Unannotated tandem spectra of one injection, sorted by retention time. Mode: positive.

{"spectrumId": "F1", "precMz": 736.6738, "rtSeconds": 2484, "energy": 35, "moz": [286.1300,525.2706,677.8099,689.3516,701.5258,718.8233], "rel_int": [309,465,931,864,265,999]}

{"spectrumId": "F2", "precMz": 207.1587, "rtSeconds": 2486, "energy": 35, "moz": [88.9570,123.0816,133.0663,144.9631,151.0627,161.1747,162.9965,165.9731,179.0632,189.1290], "rel_int": [233,21,478,344,999,19,25,34,21,77]}

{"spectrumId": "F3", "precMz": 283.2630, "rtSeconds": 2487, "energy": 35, "moz": [108.9645,123.0524,135.0915,149.1003,151.1006,163.0618,165.0730,241.1702,247.2600,265.2135], "rel_int": [113,97,176,133,70,102,79,70,436,999]}

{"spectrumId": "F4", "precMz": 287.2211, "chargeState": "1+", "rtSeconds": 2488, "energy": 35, "moz": [149.1348,174.9059,199.0252,222.9485,225.0322,240.9288,242.0424,245.8804,258.0710,269.2265], "rel_int": [174,560,164,275,357,139,118,241,161,999]}

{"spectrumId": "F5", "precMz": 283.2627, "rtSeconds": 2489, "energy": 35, "moz": [95.0097,109.0552,120.9370,123.0821,135.0706,149.0623,162.9679,247.2458,265.1574,267.0287], "rel_int": [255,139,85,66,188,134,110,390,999,82]}

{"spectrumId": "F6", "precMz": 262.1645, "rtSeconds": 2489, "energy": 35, "moz": [202.8307,206.0647,215.9982,217.0254,219.0111,227.0358,235.0008,239.0722,245.1031,247.1766], "rel_int": [215,162,206,128,328,391,80,125,999,110]}

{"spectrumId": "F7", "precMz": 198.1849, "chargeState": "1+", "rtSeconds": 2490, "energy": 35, "moz": [68.9818,80.9898,82.9921,93.0026,94.9498,97.0555,107.0119,111.0985,121.0271,128.1546], "rel_int": [507,473,999,549,544,904,720,340,575,360]}

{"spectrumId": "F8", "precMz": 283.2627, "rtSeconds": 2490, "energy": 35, "moz": [95.0545,97.0170,109.0728,121.0964,123.0946,135.1646,149.1050,163.1687,177.1687,265.2218], "rel_int": [114,69,161,65,66,129,170,66,64,999]}

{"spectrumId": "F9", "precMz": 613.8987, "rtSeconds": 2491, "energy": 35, "moz": [216.1227,357.1392,377.2951,494.2946,513.2642,568.2507,594.8911,595.7078,596.7064], "rel_int": [647,215,406,228,561,165,190,999,177]}

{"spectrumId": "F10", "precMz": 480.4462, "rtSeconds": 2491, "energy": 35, "moz": [275.2162,324.2021,367.3405,380.8069,422.2982,438.9748,462.0729,463.1728,464.7315,471.2554], "rel_int": [706,275,835,724,292,413,999,635,448,843]}

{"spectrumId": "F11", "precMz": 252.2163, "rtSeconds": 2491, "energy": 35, "moz": [117.8455,151.1360,193.0909,207.0755,210.9048,216.0100,221.2262,228.8995,234.1263,234.8677], "rel_int": [22,32,49,999,382,46,20,48,196,42]}

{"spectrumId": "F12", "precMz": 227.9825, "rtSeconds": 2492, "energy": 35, "moz": [102.1313,109.0224,149.0160,165.8485,169.0772,170.0546,186.8579,209.1837,210.0588,211.0396], "rel_int": [11,11,13,13,53,40,999,51,87,17]}

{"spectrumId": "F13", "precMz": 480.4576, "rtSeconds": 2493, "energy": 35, "moz": [267.1402,316.0232,346.2792,417.2029,419.0972,420.8073,435.1705,444.1484,462.0119,471.7951], "rel_int": [313,163,394,623,311,429,146,212,999,459]}

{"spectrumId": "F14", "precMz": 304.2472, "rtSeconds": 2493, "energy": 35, "moz": [169.0620,183.0304,199.0786,241.1273,257.7299,258.8924,262.8807,268.8463,286.2322,287.0248], "rel_int": [69,109,90,429,136,101,701,141,525,999]}

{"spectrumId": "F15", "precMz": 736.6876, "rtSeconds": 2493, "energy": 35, "moz": [572.2863,675.3564,719.1430], "rel_int": [332,479,999]}

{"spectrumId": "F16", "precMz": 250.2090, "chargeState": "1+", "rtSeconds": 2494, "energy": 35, "moz": [114.9254,116.0946,116.9608,170.0763,173.0880,174.0507,208.8701,226.8933,232.2582,233.0796], "rel_int": [132,122,71,74,320,721,999,144,539,198]}

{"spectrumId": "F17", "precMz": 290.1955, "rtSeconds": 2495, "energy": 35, "moz": [115.9798,223.7447,227.0137,230.7461,239.8855,244.9923,247.9518,248.9788,272.0715,273.1952], "rel_int": [136,125,999,155,88,762,101,422,800,632]}

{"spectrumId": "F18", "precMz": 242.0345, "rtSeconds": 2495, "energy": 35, "moz": [95.0082,109.0456,121.0749,195.8420,198.2277,200.9082,206.0373,211.1782,223.0954,224.0157], "rel_int": [89,72,88,87,70,999,230,64,226,334]}

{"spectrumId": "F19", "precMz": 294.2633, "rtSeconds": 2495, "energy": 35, "moz": [222.0830,248.9954,253.0385,258.2699,270.9532,276.0424,277.0186], "rel_int": [12,999,32,11,12,66,36]}

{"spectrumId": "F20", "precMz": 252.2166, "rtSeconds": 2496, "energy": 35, "moz": [118.0520,151.0380,178.8265,207.0852,210.1844,211.0328,228.9648,234.1228,235.0258,235.8836], "rel_int": [76,122,72,999,52,391,153,187,96,42]}

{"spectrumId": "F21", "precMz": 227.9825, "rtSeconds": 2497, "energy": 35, "moz": [169.0004,170.0384,186.9220,191.0085,209.0875,210.0819,211.0645], "rel_int": [42,27,999,21,47,56,13]}

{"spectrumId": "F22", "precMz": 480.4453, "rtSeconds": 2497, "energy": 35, "moz": [220.9948,253.1823,281.0921,381.0052,388.0412,433.9102,445.3080,447.8578,462.0122,463.2034], "rel_int": [118,245,162,222,140,522,178,747,385,999]}

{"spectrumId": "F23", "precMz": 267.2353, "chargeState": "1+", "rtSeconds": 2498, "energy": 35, "moz": [123.0192,149.0652,179.0299,209.0077,211.1307,231.1961,234.9472,249.2070,250.2106,251.0837], "rel_int": [161,168,250,999,145,209,383,744,468,292]}

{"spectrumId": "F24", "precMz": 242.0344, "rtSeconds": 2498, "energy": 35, "moz": [108.9063,113.0428,149.0664,184.0892,200.8227,205.2578,206.2113,223.1179,224.1128,225.1051], "rel_int": [180,140,297,153,999,279,175,410,728,279]}

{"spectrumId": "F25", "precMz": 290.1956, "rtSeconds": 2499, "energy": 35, "moz": [175.0346,177.0606,227.2276,230.9523,244.0147,244.9772,248.7777,256.9506,272.2946,273.0409], "rel_int": [191,86,999,135,94,372,146,108,787,810]}

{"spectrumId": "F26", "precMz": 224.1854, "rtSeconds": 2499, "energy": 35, "moz": [154.0108,177.9107,179.8749,182.8341,200.7856,207.0230,207.9271], "rel_int": [10,28,15,801,30,999,90]}

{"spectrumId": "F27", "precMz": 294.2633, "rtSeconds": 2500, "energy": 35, "moz": [115.0684,172.9292,174.7949,230.8944,249.1900,253.0038,276.0459,276.7253], "rel_int": [13,31,15,97,999,46,72,14]}

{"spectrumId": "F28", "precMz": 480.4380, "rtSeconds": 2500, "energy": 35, "moz": [261.9545,347.2931,395.3285,417.2480,432.2470,438.3835,462.3416,463.3885,471.2179,476.4057], "rel_int": [335,300,254,219,583,331,999,604,837,947]}

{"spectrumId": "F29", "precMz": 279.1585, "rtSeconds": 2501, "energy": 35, "moz": [148.9554,167.0348,201.0486,203.2264,204.8566,221.1522,223.1082,233.0332,238.1786,261.2081], "rel_int": [333,62,28,20,999,56,31,55,19,184]}

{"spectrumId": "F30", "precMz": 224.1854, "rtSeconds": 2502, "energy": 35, "moz": [164.9547,177.9157,182.9497,201.0962,203.1559,206.0284,207.1076,208.0779], "rel_int": [24,42,833,29,14,73,999,47]}

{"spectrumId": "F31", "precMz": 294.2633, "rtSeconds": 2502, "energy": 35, "moz": [172.9622,180.1153,231.0220,249.0106,253.0034,258.9157,276.1591,277.0927], "rel_int": [14,13,29,999,26,10,47,13]}

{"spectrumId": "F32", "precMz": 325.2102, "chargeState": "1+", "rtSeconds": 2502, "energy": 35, "moz": [213.0508,267.1913,268.1340,269.1503,279.0617,280.0387,283.1500,296.7050,307.1150], "rel_int": [23,28,361,999,62,27,11,15,55]}

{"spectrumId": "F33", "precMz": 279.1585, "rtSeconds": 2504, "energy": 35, "moz": [122.9704,149.0326,166.9419,203.2188,204.8385,221.1722,233.0095,237.8980,251.1676,261.3003], "rel_int": [27,289,77,24,999,46,34,61,39,189]}

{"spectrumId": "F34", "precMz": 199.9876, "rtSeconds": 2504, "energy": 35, "moz": [70.0544,97.0827,98.0251,110.9894,115.1296,158.8903,164.1101,181.1043,182.0654,183.1614], "rel_int": [13,15,21,31,14,999,16,17,70,18]}

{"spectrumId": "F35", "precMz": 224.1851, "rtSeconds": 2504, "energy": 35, "moz": [164.9091,178.0357,179.1681,182.8785,192.9602,200.7978,206.1465,207.0815,208.0343,210.1270], "rel_int": [16,29,14,712,16,30,55,999,84,24]}

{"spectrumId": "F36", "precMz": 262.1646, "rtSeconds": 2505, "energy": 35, "moz": [172.1881,198.9421,203.0800,206.2065,215.9511,219.0975,220.9882,227.0305,244.0694,245.0460], "rel_int": [117,199,233,149,203,301,178,408,581,999]}

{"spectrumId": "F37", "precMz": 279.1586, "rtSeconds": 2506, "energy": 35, "moz": [135.0025,148.9431,166.8878,201.1938,204.2563,204.8860,221.0562,233.1708,243.2585,261.0982], "rel_int": [25,266,47,23,109,999,30,29,22,127]}

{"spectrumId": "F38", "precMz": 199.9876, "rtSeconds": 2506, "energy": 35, "moz": [68.9819,83.0316,84.0795,95.9457,99.9356,111.0996,158.8797,181.1774,182.0589,183.0662], "rel_int": [21,15,22,17,15,18,999,25,50,17]}

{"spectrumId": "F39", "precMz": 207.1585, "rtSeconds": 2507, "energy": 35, "moz": [88.9875,107.0121,123.0538,132.9387,145.1071,151.0375,166.0408,178.9313,189.0252,191.1193], "rel_int": [202,11,14,501,259,999,34,14,70,24]}

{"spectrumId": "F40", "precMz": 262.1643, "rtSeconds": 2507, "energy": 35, "moz": [161.9515,171.9957,199.1522,216.9986,219.0334,221.0695,226.2049,227.0422,244.2050,245.0225], "rel_int": [66,93,63,99,229,155,66,377,380,999]}

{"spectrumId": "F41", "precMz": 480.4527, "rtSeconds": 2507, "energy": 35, "moz": [293.1447,404.7200,419.7790,443.5002,444.2055,445.2809,456.5561,461.9076,462.9503,463.7247], "rel_int": [334,373,751,284,358,999,308,561,861,324]}

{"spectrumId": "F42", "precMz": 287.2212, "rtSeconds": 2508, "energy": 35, "moz": [125.0428,160.8080,174.9465,186.9648,223.0766,225.0134,240.9036,242.2100,246.0628,269.1295], "rel_int": [329,225,398,359,282,691,186,259,506,999]}

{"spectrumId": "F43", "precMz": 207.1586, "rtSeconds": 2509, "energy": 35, "moz": [88.9572,123.0103,132.9699,145.0941,149.1633,151.0819,165.0600,165.9159,179.0867,189.0654], "rel_int": [232,28,578,309,22,999,16,37,26,115]}

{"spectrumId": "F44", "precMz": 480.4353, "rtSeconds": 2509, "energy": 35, "moz": [271.1644,292.3175,423.2596,435.2521,438.7891,439.7337,444.1901,456.5166,462.2981,463.0952], "rel_int": [293,757,310,337,507,673,291,376,999,360]}

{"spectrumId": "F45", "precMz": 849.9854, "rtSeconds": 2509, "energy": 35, "moz": [359.2031,728.5446,752.0306,764.6163,768.0775,768.7075,827.6817], "rel_int": [215,141,338,215,856,366,999]}

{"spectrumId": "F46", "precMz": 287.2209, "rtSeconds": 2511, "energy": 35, "moz": [161.1259,175.0014,186.8628,213.1168,223.1362,224.7658,231.2667,259.0770,269.1769,270.1025], "rel_int": [100,329,114,107,126,207,75,88,999,198]}

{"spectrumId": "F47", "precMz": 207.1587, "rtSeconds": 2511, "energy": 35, "moz": [89.0344,107.0269,133.0614,144.9869,147.1641,151.0766,161.0914,163.1007,166.0806,188.9565], "rel_int": [234,18,612,318,26,999,15,16,14,92]}

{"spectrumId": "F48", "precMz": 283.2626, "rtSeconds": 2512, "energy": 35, "moz": [95.0068,109.0825,135.0616,149.1401,151.0924,163.1602,177.0574,236.9836,247.2584,265.2137], "rel_int": [240,205,156,101,87,200,91,91,465,999]}

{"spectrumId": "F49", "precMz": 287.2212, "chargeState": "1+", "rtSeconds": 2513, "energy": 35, "moz": [111.0443,174.9623,212.1726,213.1761,224.9577,227.1311,241.1564,241.9709,245.8951,269.1956], "rel_int": [190,450,212,136,358,148,195,155,257,999]}

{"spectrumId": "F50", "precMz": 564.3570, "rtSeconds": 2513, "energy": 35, "moz": [221.0794,308.9755,353.2559,397.3051,441.0110,459.4202,503.1984,529.2598,547.2126], "rel_int": [14,27,20,17,17,21,13,14,999]}

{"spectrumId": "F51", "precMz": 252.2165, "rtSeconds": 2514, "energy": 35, "moz": [123.0149,206.0454,207.1670,211.0116,213.0769,220.0714,223.9323,228.9175,234.0391,235.0484], "rel_int": [32,119,999,562,40,48,32,75,211,109]}

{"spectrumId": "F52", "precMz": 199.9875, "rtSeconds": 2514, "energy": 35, "moz": [83.0502,96.1141,97.0498,98.0707,108.0458,111.0878,158.9072,164.0726,181.0016,182.0485], "rel_int": [16,20,13,15,11,27,999,13,14,48]}

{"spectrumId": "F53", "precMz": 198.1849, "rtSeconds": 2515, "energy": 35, "moz": [68.9789,80.9677,82.9109,93.0005,95.0024,96.9292,107.0014,111.0279,114.0264,120.9380], "rel_int": [497,473,999,483,460,832,722,325,348,515]}

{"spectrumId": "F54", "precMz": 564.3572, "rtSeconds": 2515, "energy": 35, "moz": [176.9398,221.0485,327.2479,352.9204,397.0504,459.1790,503.1940,529.0508,547.1895,547.8621], "rel_int": [13,33,11,15,12,14,18,11,999,12]}

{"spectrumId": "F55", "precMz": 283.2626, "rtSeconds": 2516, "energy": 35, "moz": [94.9939,109.1151,121.0873,122.9883,135.0577,149.0536,241.0901,247.2844,265.2390,267.0927], "rel_int": [196,180,139,117,182,213,82,377,999,82]}

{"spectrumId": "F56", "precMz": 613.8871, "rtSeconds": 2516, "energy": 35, "moz": [281.1290,394.2101,403.2017,456.8654,468.9177,487.7411,574.9895,584.9233,595.2289,596.1032], "rel_int": [725,584,261,279,504,496,363,883,999,504]}

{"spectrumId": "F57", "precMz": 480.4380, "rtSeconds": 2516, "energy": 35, "moz": [241.0098,322.1430,332.1233,421.2326,422.3085,439.8362,451.1184,461.8657,462.7538,463.4969], "rel_int": [438,360,320,539,354,321,436,828,360,999]}

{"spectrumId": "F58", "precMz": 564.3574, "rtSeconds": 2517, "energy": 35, "moz": [177.0221,221.1273,308.9358,353.1689,415.1481,441.1136,459.2640,503.2772,529.1277,547.2108], "rel_int": [21,11,19,16,12,14,15,14,16,999]}

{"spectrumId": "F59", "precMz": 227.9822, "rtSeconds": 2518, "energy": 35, "moz": [169.1367,169.9252,173.0747,181.0992,182.1335,185.0643,186.8791,209.0720,210.0385,211.1072], "rel_int": [58,55,17,17,41,18,999,100,86,49]}

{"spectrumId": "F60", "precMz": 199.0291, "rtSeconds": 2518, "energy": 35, "moz": [68.9048,80.9440,83.0265,93.0339,96.9155,106.9570,111.0681,120.9542,157.9897,181.1733], "rel_int": [445,446,837,415,999,552,627,572,674,572]}

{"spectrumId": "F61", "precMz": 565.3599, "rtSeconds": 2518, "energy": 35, "moz": [221.0746,309.1526,354.2269,442.1475,478.8600,504.3900,518.8665,529.9606,547.3425,548.2372], "rel_int": [18,18,13,37,19,42,17,13,156,999]}

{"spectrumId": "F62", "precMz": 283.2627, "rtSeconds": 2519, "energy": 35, "moz": [94.9747,109.0065,121.0445,123.1326,135.0558,137.1274,149.0271,177.1909,236.9821,265.1528], "rel_int": [228,148,146,100,229,88,148,104,120,999]}

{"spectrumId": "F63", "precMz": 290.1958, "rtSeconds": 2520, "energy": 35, "moz": [184.8295,223.9402,226.2148,227.0506,241.1621,244.2813,245.0341,254.1153,272.3364,273.1679], "rel_int": [125,143,394,646,120,165,225,119,999,796]}

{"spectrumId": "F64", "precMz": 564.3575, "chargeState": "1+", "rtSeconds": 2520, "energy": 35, "moz": [221.1024,265.0377,284.1964,308.9656,460.0687,501.5341,503.9505,548.1584], "rel_int": [11,15,12,16,31,17,18,999]}

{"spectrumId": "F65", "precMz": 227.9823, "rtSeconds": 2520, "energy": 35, "moz": [149.1103,166.1720,169.0377,170.1120,182.0892,186.9567,191.0873,209.1958,210.0961,211.0963], "rel_int": [20,24,58,35,32,999,21,121,115,56]}

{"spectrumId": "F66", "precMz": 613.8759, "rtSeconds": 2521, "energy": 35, "moz": [228.0803,469.0532,497.3595,503.0020,514.2361,569.7830], "rel_int": [353,280,275,278,502,999]}

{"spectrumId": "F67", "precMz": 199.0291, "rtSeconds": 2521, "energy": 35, "moz": [68.9996,80.8896,82.9001,93.0327,94.9449,96.9584,111.0456,121.0287,157.9299,181.1420], "rel_int": [531,557,999,536,674,986,787,587,784,572]}

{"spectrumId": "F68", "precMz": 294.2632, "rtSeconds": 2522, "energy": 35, "moz": [112.9322,172.9435,231.1435,249.1761,251.1415,252.9229,276.1681,277.0346], "rel_int": [13,15,41,999,15,24,86,26]}

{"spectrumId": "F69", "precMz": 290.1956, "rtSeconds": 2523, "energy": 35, "moz": [168.9393,226.2135,226.9796,244.0150,244.9406,249.0444,254.0974,254.8665,272.2119,273.0520], "rel_int": [202,342,963,125,394,253,153,117,768,999]}

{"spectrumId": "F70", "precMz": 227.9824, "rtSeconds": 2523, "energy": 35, "moz": [109.1431,167.1068,168.9305,170.0376,184.9263,186.8711,191.2442,193.1640,210.0881,211.1806], "rel_int": [18,18,45,27,19,999,31,27,82,21]}

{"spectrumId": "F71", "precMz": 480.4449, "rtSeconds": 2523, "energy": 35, "moz": [345.7897,358.1118,392.8009,420.2379,434.0412,436.5115,438.8791,445.0469,462.0423,462.7056], "rel_int": [136,113,144,215,247,160,379,173,999,600]}

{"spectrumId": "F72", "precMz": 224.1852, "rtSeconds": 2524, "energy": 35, "moz": [165.1237,177.9274,179.9901,182.8859,193.2164,200.8869,207.0521,207.9972], "rel_int": [14,27,20,748,15,43,999,77]}

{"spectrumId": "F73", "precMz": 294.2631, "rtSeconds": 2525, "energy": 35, "moz": [172.9229,230.9107,248.9901,252.9817,276.2217,277.1805], "rel_int": [33,25,999,32,76,29]}

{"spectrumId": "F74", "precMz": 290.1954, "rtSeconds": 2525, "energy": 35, "moz": [184.9564,226.0922,226.9552,231.0933,232.1844,244.9450,248.9732,262.1139,272.1672,273.0585], "rel_int": [164,359,477,102,72,283,145,74,951,999]}

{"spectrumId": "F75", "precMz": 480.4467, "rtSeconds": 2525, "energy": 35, "moz": [167.1136,198.9170,323.1753,368.3089,418.8577,420.0187,444.2535,452.6922,462.0716,463.3047], "rel_int": [312,507,923,212,376,323,269,203,999,246]}

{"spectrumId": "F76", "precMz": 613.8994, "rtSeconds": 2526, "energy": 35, "moz": [344.0300,357.2964,373.7189,480.8984,514.8064,542.3550,595.4230,596.4078], "rel_int": [342,174,241,425,242,999,573,514]}

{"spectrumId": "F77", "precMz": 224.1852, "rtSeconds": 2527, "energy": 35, "moz": [164.9219,177.0889,178.0224,179.0062,182.9632,188.0703,200.8254,206.9917,208.0771,209.9705], "rel_int": [15,16,42,11,753,10,51,999,122,22]}

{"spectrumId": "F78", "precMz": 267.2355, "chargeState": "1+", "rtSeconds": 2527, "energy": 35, "moz": [149.1360,169.0650,208.9831,211.0302,231.1535,235.0357,249.0735,250.0713,250.8107,251.9416], "rel_int": [100,161,748,112,195,440,999,472,330,200]}

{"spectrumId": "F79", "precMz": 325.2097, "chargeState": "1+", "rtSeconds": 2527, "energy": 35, "moz": [184.2068,212.1992,213.0645,267.1263,268.1484,269.2594,279.0137,279.9677,283.7677,307.1005], "rel_int": [10,29,20,18,469,999,60,13,17,69]}

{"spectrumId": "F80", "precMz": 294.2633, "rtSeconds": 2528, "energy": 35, "moz": [100.8765,188.1230,230.8665,236.0452,248.9726,253.0586,259.0018,276.1669,277.0158], "rel_int": [11,14,26,15,999,34,28,123,29]}

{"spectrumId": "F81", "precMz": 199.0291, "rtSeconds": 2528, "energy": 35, "moz": [68.9648,80.8766,82.8971,95.0335,97.0563,107.0223,110.9619,120.9691,157.8868,181.0777], "rel_int": [525,552,999,466,903,413,635,490,739,413]}

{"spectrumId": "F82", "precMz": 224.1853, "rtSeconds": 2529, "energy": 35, "moz": [165.1378,178.0096,182.9052,200.8662,207.0587,208.1101], "rel_int": [10,26,839,77,999,63]}

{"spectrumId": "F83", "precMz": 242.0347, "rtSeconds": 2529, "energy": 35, "moz": [80.9690,94.9959,109.0500,163.1682,197.1375,200.9555,214.1874,223.0533,224.0877,225.0486], "rel_int": [57,62,130,69,113,999,55,334,380,166]}

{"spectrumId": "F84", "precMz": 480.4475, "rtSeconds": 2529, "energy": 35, "moz": [194.1728,271.1477,309.1505,358.7014,418.9450,437.3781,438.7737,448.3080,462.1988,463.1068], "rel_int": [144,206,72,87,328,71,190,244,999,142]}

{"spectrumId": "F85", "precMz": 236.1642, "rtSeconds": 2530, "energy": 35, "moz": [151.0535,166.0209,179.0911,180.1109,221.1224], "rel_int": [85,999,11,28,30]}

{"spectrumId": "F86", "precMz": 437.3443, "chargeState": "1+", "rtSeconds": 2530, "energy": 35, "moz": [237.0498,278.8105,353.2006,379.2174,390.8788,392.0560,395.7296,414.0275,419.0934,420.3134], "rel_int": [34,33,30,58,144,999,45,40,117,88]}

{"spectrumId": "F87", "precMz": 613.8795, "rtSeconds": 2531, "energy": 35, "moz": [268.1987,279.2397,398.4019,428.0906,475.2831,551.2737,553.2037,566.8859,568.0253,595.0989], "rel_int": [764,374,868,555,760,700,999,734,824,404]}

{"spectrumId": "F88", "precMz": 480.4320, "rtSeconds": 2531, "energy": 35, "moz": [399.0163,421.0828,426.2439,434.2168,439.0894,443.1614,444.0822,444.9019,462.3541,471.0935], "rel_int": [330,507,432,976,355,375,331,837,999,650]}

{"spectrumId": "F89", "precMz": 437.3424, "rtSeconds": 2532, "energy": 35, "moz": [261.2419,267.1467,292.1584,314.9135,339.1749,381.2749,391.4606,392.1415,405.9988,419.2013], "rel_int": [59,28,31,35,39,31,217,999,43,208]}

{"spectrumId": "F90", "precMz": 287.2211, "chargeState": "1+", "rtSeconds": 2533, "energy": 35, "moz": [124.9691,160.9075,174.9006,199.1483,223.0157,224.8737,241.0747,245.8166,259.1801,269.1405], "rel_int": [441,203,681,371,239,548,269,229,181,999]}

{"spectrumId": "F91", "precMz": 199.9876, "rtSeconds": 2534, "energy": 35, "moz": [81.0085,83.9241,96.0901,96.9341,97.8939,100.1019,111.0231,158.8155,182.1226,183.0343], "rel_int": [13,24,16,13,15,13,36,999,44,13]}

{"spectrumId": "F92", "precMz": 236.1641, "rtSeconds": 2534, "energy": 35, "moz": [151.0918,166.0515,179.0397,180.1579,195.0298,217.9655,218.8378,221.1166], "rel_int": [84,999,14,29,12,11,13,30]}

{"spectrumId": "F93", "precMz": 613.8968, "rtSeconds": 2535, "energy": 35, "moz": [282.9456,356.1402,366.1804,444.1577,553.3404,566.9758,573.1335,577.5217,597.5065,605.6587], "rel_int": [317,369,301,579,999,415,268,592,546,659]}

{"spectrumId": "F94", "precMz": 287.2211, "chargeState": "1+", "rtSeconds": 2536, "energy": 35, "moz": [151.0214,174.9265,215.1215,222.9121,224.9373,228.8278,241.2028,246.0300,259.0302,269.0280], "rel_int": [71,187,115,72,398,74,138,228,76,999]}

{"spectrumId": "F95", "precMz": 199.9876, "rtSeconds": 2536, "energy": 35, "moz": [83.0854,98.0823,108.0481,111.0129,122.1055,157.9370,158.8669,181.1899,182.0787,183.0750], "rel_int": [17,24,13,21,21,18,999,24,23,18]}

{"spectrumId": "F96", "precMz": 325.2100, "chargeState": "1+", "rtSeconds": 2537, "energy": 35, "moz": [212.1508,213.0822,267.1839,268.1288,269.1644,278.8162,280.0463,283.2065,307.0925,309.1461], "rel_int": [25,31,24,479,999,68,35,16,62,17]}

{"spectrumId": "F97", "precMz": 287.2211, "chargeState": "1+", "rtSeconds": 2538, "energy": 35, "moz": [163.1037,174.8319,187.0345,198.1946,223.0300,225.1529,227.0204,242.0241,245.9177,269.2468], "rel_int": [127,157,141,116,139,123,204,100,187,999]}

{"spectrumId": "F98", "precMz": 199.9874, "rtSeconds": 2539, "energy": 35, "moz": [70.0099,81.0196,83.0686,84.0499,107.9582,111.0443,120.9378,158.8603,181.1737,182.0991], "rel_int": [13,12,13,20,13,28,13,999,13,28]}

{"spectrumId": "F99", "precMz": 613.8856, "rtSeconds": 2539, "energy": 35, "moz": [373.9213,436.2255,441.3693,451.3513,515.5951,556.6457,569.9677,595.0544,595.9256,597.0817], "rel_int": [212,183,262,277,199,217,182,999,343,199]}

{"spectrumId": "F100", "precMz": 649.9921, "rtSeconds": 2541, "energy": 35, "moz": [244.1835,393.3170,398.1830,492.9808,557.9515,561.0981,617.0989,628.0261,632.2794,633.6080], "rel_int": [37,112,220,28,63,61,27,76,999,47]}

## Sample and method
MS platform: LTQ-FT (Thermo Fisher Scientific)
This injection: blank injection
Data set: LC-MS analysis of parsley
Accession: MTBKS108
